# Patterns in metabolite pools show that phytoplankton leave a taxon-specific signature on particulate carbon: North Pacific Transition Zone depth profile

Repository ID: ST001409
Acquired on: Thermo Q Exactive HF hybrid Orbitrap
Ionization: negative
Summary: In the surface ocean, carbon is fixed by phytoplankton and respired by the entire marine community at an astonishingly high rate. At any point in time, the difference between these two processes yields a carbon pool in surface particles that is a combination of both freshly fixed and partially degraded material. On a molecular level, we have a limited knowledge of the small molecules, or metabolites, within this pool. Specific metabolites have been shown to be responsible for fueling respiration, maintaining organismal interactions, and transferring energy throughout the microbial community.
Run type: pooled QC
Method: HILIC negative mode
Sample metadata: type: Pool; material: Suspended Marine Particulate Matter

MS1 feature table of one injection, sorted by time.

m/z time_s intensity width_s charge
116.928 289 5.2e5 38 -
95.979 289 1.1e5 9 -
104.042 290 1.3e5 5 -
167.054 290 1.3e5 13 -
86.024 291 2.1e5 27 -
74.993 291 1.5e5 15 -
60.974 294 2.0e5 19 -
226.054 294 1.0e5 13 -
95.979 295 1.1e5 15 -
80.916 296 1.5e5 30 -
60.957 297 3.2e5 16 -
81.045 297 1.5e5 33 -
143.034 298 2.0e5 62 -
138.019 299 1.9e5 27 -
268.072 299 1.5e5 9 -
284.268 300 2.1e5 101 -
60.979 300 1.9e5 37 -
61.018 301 4.2e5 16 -
78.918 301 1.1e5 16 -
215.074 301 8.8e4 9 -
107.049 301 8.4e4 8 -
227.571 302 2.1e5 19 -
249.977 304 4.5e5 128 -
112.985 304 9.8e4 9 -
132.056 309 3.4e5 8 -
91.029 309 3.0e5 5 -
123.055 309 1.9e5 9 -
171.066 309 1.6e5 20 -
112.998 309 1.4e5 22 -
61.027 310 3.8e5 27 -
362.715 310 2.1e5 8 -
227.202 310 1.5e5 20 -
107.049 310 1.1e5 12 -
98.024 310 8.7e4 5 -
88.003 311 1.4e5 27 -
80.916 311 1.2e5 5 -
443.645 311 3.8e5 6 -
360.715 311 1.6e5 12 -
445.643 311 1.2e5 5 -
151.039 311 1.0e5 7 -
60.974 312 2.3e5 23 -
61.009 312 2.0e5 12 -
226.801 312 1.4e5 7 -
302.035 312 9.5e4 10 -
318.738 313 5.3e5 6 -
438.808 313 4.2e5 9 -
188.905 313 2.8e5 8 -
224.804 313 1.9e5 8 -
168.033 313 1.5e5 21 -
64.000 314 1.9e5 14 -
395.702 314 1.5e5 5 -
308.767 314 1.5e5 5 -
102.055 314 1.2e5 14 -
306.769 315 5.0e5 9 -
61.010 315 2.3e5 27 -
139.006 316 1.0e5 9 -
129.055 317 1.5e5 96 -
129.091 317 1.4e5 18 -
60.980 318 1.9e5 8 -
100.039 318 8.9e4 21 -
61.005 319 2.5e5 17 -
60.979 319 2.1e5 21 -
115.939 319 1.9e5 16 -
159.067 319 1.1e5 6 -
292.802 320 3.6e5 17 -
101.023 320 1.4e5 68 -
515.773 320 1.1e5 7 -
248.894 321 4.3e5 8 -
273.077 321 2.5e5 14 -
250.892 321 2.4e5 6 -
221.875 321 2.3e5 9 -
63.991 321 1.9e5 13 -
124.051 321 1.7e5 26 -
285.800 321 1.6e5 13 -
223.872 321 1.4e5 4 -
435.805 322 1.6e5 18 -
132.929 322 1.4e5 31 -
107.933 322 1.4e5 37 -
123.055 322 1.4e5 8 -
211.946 322 1.1e5 4 -
107.035 323 5.2e5 4 -
146.965 323 3.1e5 14 -
132.056 323 2.6e5 6 -
296.799 323 1.9e5 17 -
517.770 323 1.7e5 12 -
294.800 324 5.0e5 17 -
301.768 324 1.8e5 15 -
303.766 325 3.5e5 14 -
207.865 325 3.5e5 16 -
130.930 325 3.2e5 21 -
437.803 325 2.7e5 12 -
419.837 325 1.1e5 11 -
302.035 325 8.9e4 9 -
194.868 326 2.9e5 14 -
199.170 326 1.1e5 16 -
283.802 326 1.0e5 9 -
125.899 327 3.4e5 17 -
105.935 327 3.4e5 28 -
60.957 327 3.1e5 20 -
196.867 327 3.0e5 14 -
127.896 327 1.7e5 18 -
74.993 327 1.1e5 6 -
216.830 328 3.2e5 16 -
305.764 328 2.1e5 15 -
430.835 328 1.7e5 20 -
227.202 329 1.4e5 15 -
72.992 330 1.7e5 15 -
79.956 330 1.4e5 16 -
98.024 331 1.2e5 29 -
215.074 331 1.1e5 9 -
61.009 333 2.4e5 11 -
110.024 334 1.2e5 7 -
172.007 338 4.5e5 16 -
61.027 338 3.7e5 33 -
136.040 338 3.5e5 21 -
82.029 338 1.4e5 6 -
107.049 338 1.3e5 15 -
102.055 338 1.0e5 22 -
120.056 338 1.0e5 4 -
96.976 338 9.9e4 15 -
139.006 339 1.3e5 15 -
81.045 340 1.5e5 23 -
100.039 340 1.3e5 20 -
110.035 340 1.1e5 8 -
61.006 340 1.8e5 8 -
72.992 343 1.9e5 7 -
61.010 343 1.8e5 10 -
238.128 343 1.2e5 17 -
86.024 344 1.8e5 33 -
129.091 344 1.8e5 108 -
111.019 345 2.6e5 22 -
112.998 345 1.3e5 4 -
135.097 346 1.7e5 25 -
64.000 346 1.4e5 12 -
79.956 346 1.4e5 10 -
250.037 346 1.2e5 4 -
180.094 347 4.1e5 24 -
227.569 348 2.1e5 16 -
178.081 348 2.1e5 27 -
171.066 348 1.9e5 20 -
88.003 348 1.7e5 30 -
158.008 348 1.0e5 16 -
61.003 350 2.8e5 16 -
61.010 350 2.2e5 15 -
60.974 350 1.9e5 22 -
251.079 350 1.5e5 13 -
139.006 350 1.4e5 7 -
96.976 350 1.1e5 7 -
338.910 350 1.0e5 16 -
306.059 351 1.0e5 10 -
180.090 352 2.0e5 19 -
102.055 352 1.2e5 6 -
243.063 352 2.5e5 25 -
132.056 353 5.4e5 5 -
124.051 353 1.9e5 38 -
199.170 354 1.1e5 7 -
91.029 355 3.3e5 9 -
86.024 355 1.9e5 24 -
95.979 355 1.7e5 16 -
92.024 355 1.4e5 8 -
149.076 355 8.6e4 8 -
390.176 356 1.8e5 22 -
74.993 356 1.7e5 11 -
249.970 356 1.3e5 14 -
82.029 358 2.1e5 20 -
98.024 358 1.3e5 16 -
61.027 359 3.6e5 27 -
60.979 360 2.2e5 64 -
160.911 361 1.5e5 85 -
293.177 361 1.5e5 8 -
60.957 362 2.9e5 15 -
80.011 362 1.1e5 16 -
61.005 363 1.9e5 14 -
151.039 363 1.1e5 19 -
139.006 363 1.1e5 11 -
61.009 364 2.4e5 18 -
60.974 364 2.1e5 9 -
138.019 365 1.5e5 18 -
173.045 365 1.2e5 9 -
61.018 366 4.3e5 15 -
80.916 366 1.5e5 5 -
168.058 366 1.2e5 9 -
381.813 366 9.0e4 5 -
100.039 367 1.2e5 10 -
562.876 367 1.1e5 9 -
88.003 367 1.1e5 7 -
60.974 368 1.8e5 14 -
61.037 368 1.6e5 18 -
72.992 369 1.4e5 27 -
194.868 369 9.7e4 5 -
251.079 370 9.6e4 7 -
107.035 372 3.7e5 9 -
213.073 372 1.3e5 15 -
250.037 372 1.1e5 15 -
227.202 373 1.7e5 36 -
158.008 373 1.2e5 10 -
61.009 377 2.2e5 10 -
249.971 377 1.1e5 11 -
61.002 378 4.1e5 15 -
61.004 378 3.1e5 6 -
421.169 378 9.3e4 7 -
91.039 379 1.3e5 8 -
127.897 379 1.1e5 6 -
79.956 380 2.2e5 62 -
238.128 380 9.2e4 8 -
98.024 381 1.3e5 5 -
123.055 383 2.3e5 77 -
143.071 383 9.4e4 14 -
96.976 383 1.2e5 16 -
92.024 384 2.4e5 6 -
145.051 384 2.2e5 10 -
111.055 384 9.9e4 13 -
150.067 384 9.4e4 8 -
99.019 384 8.3e4 12 -
61.036 385 3.4e5 68 -
61.998 385 2.2e5 13 -
227.565 385 2.1e5 9 -
82.040 386 2.9e5 12 -
82.029 386 1.8e5 15 -
157.015 386 1.7e5 74 -
230.104 386 9.9e4 8 -
72.992 387 1.4e5 5 -
173.045 390 1.4e5 28 -
249.970 390 1.2e5 11 -
135.030 391 2.2e5 8 -
139.006 391 1.3e5 8 -
168.058 391 7.2e4 9 -
112.998 392 1.1e5 9 -
250.037 392 1.1e5 11 -
60.957 393 3.6e5 21 -
110.035 393 1.4e5 12 -
90.970 393 1.2e5 12 -
238.109 394 1.8e5 69 -
138.019 394 1.6e5 46 -
120.056 394 1.4e5 5 -
306.069 395 2.2e5 29 -
61.009 395 1.6e5 6 -
143.071 395 9.5e4 11 -
89.023 396 5.4e5 16 -
95.979 396 1.9e5 13 -
193.066 396 1.5e5 27 -
95.983 396 1.2e5 7 -
96.976 396 9.7e4 12 -
107.933 396 8.8e4 11 -
61.027 397 3.7e5 15 -
196.867 398 1.2e5 19 -
91.039 399 1.8e5 33 -
60.978 399 1.3e5 12 -
60.973 399 1.3e5 9 -
127.896 402 1.3e5 36 -
309.113 402 1.3e5 10 -
88.003 402 1.4e5 58 -
250.037 402 9.5e4 7 -
60.957 404 2.7e5 13 -
145.051 404 1.9e5 7 -
92.024 404 1.7e5 7 -
98.024 404 1.4e5 23 -
134.035 404 1.3e5 13 -
171.066 405 1.1e5 18 -
227.567 406 1.7e5 8 -
238.128 406 1.2e5 12 -
82.029 407 2.2e5 14 -
132.867 407 1.1e5 8 -
76.969 408 2.0e5 179 -
78.918 408 1.2e5 7 -
60.980 409 1.9e5 9 -
64.000 410 1.4e5 5 -
139.006 410 1.0e5 9 -
283.130 411 3.7e5 21 -
226.055 411 1.4e5 20 -
112.998 411 1.2e5 5 -
194.868 413 1.2e5 7 -
338.910 413 8.6e4 9 -
151.039 414 1.1e5 14 -
250.037 415 1.2e5 15 -
421.169 416 1.0e5 12 -
170.996 417 5.3e5 48 -
227.563 417 2.2e5 12 -
152.002 417 2.0e5 19 -
268.072 417 1.4e5 34 -
216.831 417 1.0e5 5 -
150.067 417 9.3e4 6 -
61.018 418 4.9e5 6 -
160.911 418 1.4e5 31 -
156.066 419 9.7e4 5 -
92.024 419 2.3e5 12 -
114.019 419 1.7e5 4 -
111.019 419 1.1e5 7 -
284.268 420 1.3e5 36 -
78.918 420 9.0e4 5 -
60.975 421 2.0e5 9 -
171.067 421 1.4e5 7 -
148.051 421 1.4e5 9 -
256.086 422 3.4e5 23 -
136.051 422 1.2e5 6 -
137.940 424 1.7e5 7 -
110.035 425 1.4e5 28 -
227.566 426 2.3e5 21 -
100.040 426 1.1e5 32 -
60.973 427 2.0e5 37 -
129.055 427 1.8e5 90 -
249.971 427 1.0e5 10 -
101.023 428 1.7e5 65 -
130.930 428 1.4e5 21 -
355.099 428 1.2e5 7 -
112.985 428 1.2e5 4 -
132.867 429 1.3e5 21 -
199.170 429 1.3e5 6 -
187.061 429 1.1e5 23 -
171.066 429 8.9e4 5 -
61.002 430 4.5e5 4 -
173.045 430 1.3e5 40 -
128.035 430 1.0e5 4 -
107.049 430 9.7e4 10 -
107.933 431 1.5e5 13 -
61.037 431 1.3e5 7 -
139.006 431 1.3e5 14 -
61.027 433 3.5e5 26 -
80.916 433 1.6e5 42 -
79.956 433 1.2e5 18 -
250.037 433 1.2e5 6 -
135.944 434 3.8e5 119 -
127.897 434 1.3e5 11 -
98.024 436 1.3e5 18 -
112.998 437 1.0e5 12 -
167.054 437 1.1e5 6 -
61.009 438 1.8e5 14 -
64.000 439 1.4e5 6 -
144.975 439 8.6e4 10 -
164.035 440 1.3e5 16 -
184.109 441 1.1e5 12 -
179.075 442 1.1e5 8 -
213.073 443 1.2e5 39 -
338.910 443 9.9e4 12 -
187.061 443 9.1e4 7 -
80.011 443 8.7e4 9 -
136.051 443 8.1e4 10 -
132.867 444 1.7e5 5 -
151.039 444 8.5e4 11 -
169.098 445 4.1e5 22 -
256.237 445 1.2e5 19 -
110.035 445 1.0e5 7 -
140.071 445 9.0e4 9 -
348.870 446 2.3e5 61 -
162.077 446 1.4e5 11 -
72.992 449 1.4e5 5 -
560.877 450 4.7e5 4 -
132.056 450 3.8e5 18 -
426.839 450 3.4e5 8 -
92.024 450 1.7e5 24 -
60.974 452 1.7e5 13 -
171.066 452 1.4e5 10 -
102.055 452 1.4e5 65 -
167.054 452 1.2e5 13 -
428.838 453 2.4e5 21 -
61.011 453 2.2e5 6 -
131.084 453 2.0e5 15 -
205.832 453 1.1e5 11 -
199.170 453 1.0e5 10 -
61.027 453 3.7e5 14 -
148.043 454 2.8e5 11 -
60.979 454 2.6e5 32 -
119.034 454 1.6e5 8 -
126.996 455 1.9e5 13 -
151.062 456 3.1e5 9 -
79.956 456 2.9e5 40 -
91.039 456 2.0e5 50 -
121.029 457 3.4e5 5 -
216.830 458 1.5e5 57 -
101.023 458 1.3e5 5 -
227.201 458 9.6e4 6 -
212.835 459 3.7e5 40 -
61.002 460 4.5e5 18 -
60.957 460 3.1e5 7 -
106.980 460 2.0e5 25 -
61.037 460 1.6e5 29 -
125.990 460 1.1e5 6 -
137.940 461 1.7e5 41 -
82.040 462 2.9e5 14 -
61.004 462 2.5e5 17 -
336.080 463 2.7e5 17 -
100.960 463 1.6e5 21 -
103.998 463 9.4e4 10 -
328.907 464 1.5e5 4 -
60.948 465 4.6e5 60 -
61.009 465 2.2e5 9 -
213.073 465 1.2e5 7 -
256.237 466 1.3e5 11 -
91.029 467 4.6e5 8 -
145.051 467 4.2e5 6 -
82.029 467 3.9e5 6 -
92.024 467 2.6e5 8 -
60.974 467 2.1e5 27 -
61.998 467 2.1e5 11 -
171.066 467 1.9e5 16 -
80.916 467 1.4e5 22 -
60.957 469 4.4e5 48 -
227.566 469 2.4e5 51 -
60.979 469 1.6e5 4 -
167.054 469 1.4e5 10 -
